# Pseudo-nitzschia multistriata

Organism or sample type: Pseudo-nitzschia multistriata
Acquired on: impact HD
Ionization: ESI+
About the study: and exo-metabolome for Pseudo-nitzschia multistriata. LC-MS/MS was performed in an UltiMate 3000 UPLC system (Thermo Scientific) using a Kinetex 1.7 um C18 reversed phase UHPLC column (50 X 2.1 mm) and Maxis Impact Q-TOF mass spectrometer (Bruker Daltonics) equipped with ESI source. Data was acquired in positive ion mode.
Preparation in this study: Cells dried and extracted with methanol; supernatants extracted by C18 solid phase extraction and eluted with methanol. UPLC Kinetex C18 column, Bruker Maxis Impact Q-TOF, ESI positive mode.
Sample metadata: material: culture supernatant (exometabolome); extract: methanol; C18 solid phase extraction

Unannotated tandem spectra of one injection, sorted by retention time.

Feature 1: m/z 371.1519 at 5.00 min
	371.1539[100]
	368.4143[16]
	369.4185[8]
	123.0420[8]
	93.0259[6]
	368.3703[6]
	107.0430[5]
	124.0500[5]
	177.1017[5]
	115.0352[4]

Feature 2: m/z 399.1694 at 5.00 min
	399.1696[100]
	142.9041[29]
	319.2066[7]
	160.9174[3]
	275.1758[2]
	139.0411[1]
	320.2106[1]
	109.0582[1]
	124.0509[1]
	155.0759[1]

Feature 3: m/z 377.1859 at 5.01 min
	297.2249[100]
	298.2297[15]
	124.0507[11]
	81.0235[9]
	123.0768[7]
	111.0412[6]
	149.0998[6]
	111.0034[5]
	133.0660[5]
	141.0587[5]

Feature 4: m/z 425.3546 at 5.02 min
	155.0387[100]
	109.0248[37]
	127.0392[31]
	81.0241[27]
	85.0566[17]
	71.0375[13]
	156.0414[7]
	173.0512[4]
	312.2168[4]
	124.0501[3]

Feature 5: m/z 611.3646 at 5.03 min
	499.2351[100]
	443.1691[33]
	500.2381[32]
	555.2993[18]
	444.1748[10]
	387.1035[9]
	556.3007[9]
	501.2406[7]
	611.3619[5]
	367.1336[3]

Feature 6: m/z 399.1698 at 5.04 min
	399.1697[100]
	148.0427[58]
	142.9042[31]
	130.0300[8]
	149.0445[7]
	319.2054[6]
	160.0449[5]
	135.0804[4]
	131.0134[4]
	396.3417[3]

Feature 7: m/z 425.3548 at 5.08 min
	155.0383[100]
	109.0249[40]
	81.0243[32]
	127.0385[31]
	85.0562[20]
	71.0375[10]
	156.0424[8]
	173.0515[4]
	128.0415[3]
	343.2607[3]

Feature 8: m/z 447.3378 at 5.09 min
	447.3380[100]
	148.9904[64]
	321.1914[7]
	445.2023[6]
	167.0044[5]
	444.2020[3]
	149.9921[3]
	445.3430[2]
	124.0483[2]
	121.0634[2]

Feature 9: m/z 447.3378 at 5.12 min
	447.3376[100]
	148.9906[10]
	445.1973[10]
	444.2001[8]
	321.1877[6]
	142.9011[3]
	123.0421[2]
	445.3155[2]
	97.0217[2]
	155.0744[1]

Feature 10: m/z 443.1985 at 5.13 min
	443.1977[100]
	142.9050[20]
	363.2374[7]
	364.2395[2]
	123.0442[2]
	160.9153[1]
	124.0477[1]
	319.2072[1]
	341.2496[1]
	97.0236[1]

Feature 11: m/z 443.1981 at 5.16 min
	443.1978[100]
	142.9048[23]
	363.2337[4]
	123.0417[3]
	160.9197[2]
	124.0475[2]
	121.0643[1]
	139.0416[1]
	137.0581[1]
	89.0165[1]

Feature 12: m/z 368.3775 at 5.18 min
	368.3768[100]
	312.3111[19]
	130.1222[14]
	256.2451[6]
	313.3141[5]
	366.3677[2]
	137.0607[1]
	114.0514[1]
	257.2491[1]
	200.1752[1]

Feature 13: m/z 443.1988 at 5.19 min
	443.1976[100]
	142.9048[16]
	133.0497[5]
	363.2375[5]
	123.0421[5]
	195.1004[4]
	89.0157[3]
	160.9157[2]
	181.0535[2]
	123.0043[2]

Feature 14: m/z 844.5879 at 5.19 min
	844.5877[100]
	443.1959[9]
	341.2556[9]
	563.3744[9]
	621.4211[8]
	679.4635[8]
	737.5082[8]
	447.2841[8]
	175.1039[7]
	389.2405[7]

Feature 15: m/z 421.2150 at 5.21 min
	341.2530[100]
	155.0383[41]
	127.0396[20]
	81.0242[19]
	109.0241[18]
	342.2565[16]
	85.0560[4]
	71.0372[4]
	343.2555[2]
	123.0438[2]

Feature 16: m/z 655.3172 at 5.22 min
	599.2529[100]
	543.1896[94]
	655.3145[61]
	369.1728[54]
	313.1050[49]
	600.2582[28]
	544.1914[23]
	180.9972[22]
	487.1256[19]
	283.0900[14]

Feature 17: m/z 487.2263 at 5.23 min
	487.2263[100]
	447.3387[17]
	142.9042[8]
	367.2689[5]
	407.2675[5]
	448.3445[3]
	368.2747[2]
	109.0261[2]
	123.0428[2]
	124.0483[1]

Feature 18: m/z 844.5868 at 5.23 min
	844.5882[100]
	389.2404[18]
	385.2840[17]
	447.2870[15]
	487.2263[15]
	563.3735[12]
	679.4555[12]
	157.0898[11]
	505.3352[11]
	175.1033[11]

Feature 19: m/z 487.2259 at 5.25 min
	487.2265[100]
	447.3380[12]
	142.9046[11]
	367.2692[5]
	448.3418[5]
	407.2635[3]
	123.0432[1]
	160.9181[1]
	368.2767[1]
	383.2625[1]

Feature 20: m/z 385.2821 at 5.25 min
	385.2820[100]
	123.0034[10]
	115.0372[8]
	123.0427[7]
	255.0999[7]
	98.9413[7]
	109.0605[6]
	181.0542[5]
	383.3184[5]
	383.1623[5]

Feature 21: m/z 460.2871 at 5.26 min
	385.2837[100]
	195.0955[51]
	89.0158[41]
	133.0492[33]
	363.3011[30]
	151.0623[14]
	196.0990[11]
	109.0627[11]
	177.0821[10]
	111.0799[10]

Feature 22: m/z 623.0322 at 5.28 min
	623.0318[100]
	540.0028[96]
	477.9830[39]
	558.0143[33]
	475.9873[22]
	393.9610[20]
	455.9800[18]
	415.9648[13]
	413.9683[12]
	541.0072[10]

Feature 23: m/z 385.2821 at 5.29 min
	385.2823[100]
	97.0223[14]
	109.0247[13]
	255.1017[12]
	98.9423[10]
	123.0431[9]
	124.0485[8]
	81.0233[8]
	83.0386[6]
	111.0032[6]

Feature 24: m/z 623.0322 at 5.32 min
	623.0316[100]
	540.0024[85]
	477.9843[26]
	558.0123[23]
	475.9879[21]
	393.9594[17]
	455.9811[15]
	415.9637[15]
	413.9657[10]
	429.3098[9]

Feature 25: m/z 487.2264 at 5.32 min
	487.2258[100]
	447.3360[13]
	142.9040[10]
	133.0502[7]
	89.0159[6]
	407.2620[6]
	367.2752[4]
	448.3391[2]
	209.0519[2]
	319.2092[2]

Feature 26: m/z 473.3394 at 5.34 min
	473.3398[100]
	307.0938[13]
	251.0251[13]
	363.1580[12]
	364.1650[3]
	308.0969[1]
	209.0579[1]
	109.0250[1]
	471.2509[1]
	471.3655[1]

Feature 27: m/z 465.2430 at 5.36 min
	385.2825[100]
	386.2851[26]
	385.1702[12]
	387.2884[4]
	89.0147[3]
	386.1741[2]
	124.0487[2]
	123.0073[2]

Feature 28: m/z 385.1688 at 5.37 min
	385.1686[100]
	382.3937[5]
	181.0550[2]
	109.0236[2]
	228.9717[2]
	123.0435[2]
	80.0046[2]
	197.0532[2]
	165.0655[2]
	98.9425[2]

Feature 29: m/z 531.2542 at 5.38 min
	531.2542[100]
	363.1613[13]
	307.0933[6]
	411.2985[5]
	251.0250[4]
	451.2922[4]
	364.1650[3]
	133.0515[2]
	142.9048[2]
	89.0173[2]

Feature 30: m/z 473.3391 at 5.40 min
	473.3389[100]
	307.0935[10]
	251.0269[9]
	363.1602[8]
	225.0892[5]
	252.0310[2]
	308.0911[2]
	364.1609[1]
	471.3236[1]
	269.0372[1]
